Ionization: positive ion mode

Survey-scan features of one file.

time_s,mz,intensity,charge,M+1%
308,818.375,3.0e0,-,-
308,191.150,3.0e1,-,-
309,784.537,4.1e0,-,-
310,158.006,2.6e1,-,-
310,131.974,5.5e0,-,-
310,656.210,5.1e0,-,-
310,639.194,3.7e1,-,-
310,799.187,1.6e1,-,-
311,158.011,2.0e1,-,-
311,800.198,1.3e1,-,-
311,145.930,8.1e0,-,-
311,130.017,6.1e0,-,-
312,117.936,1.0e1,-,-
312,115.965,1.2e1,-,-
313,156.974,1.4e1,-,-
313,111.990,1.2e1,-,-
314,105.035,1.2e1,-,-
314,551.252,1.0e1,-,-
315,354.093,3.2e1,-,-
315,858.222,8.1e0,-,-
316,149.032,1.6e1,-,-
316,497.072,1.0e1,-,-
317,792.610,6.6e0,-,-
317,1040.197,3.5e1,-,-
317,523.261,1.0e1,-,-
318,525.127,3.6e1,-,-
318,633.093,2.2e1,-,-
318,522.245,1.9e1,-,-
318,158.002,1.1e1,-,-
320,111.523,6.9e0,-,-
321,100.512,1.1e1,-,-
322,111.984,1.6e1,-,-
322,112.016,1.7e1,-,-
322,492.129,9.1e0,-,-
323,115.971,1.5e1,-,-
323,171.992,8.0e0,-,-
323,208.948,3.0e0,-,-
324,835.286,1.8e1,-,-
324,112.960,1.3e1,-,-
324,114.971,1.0e1,-,-
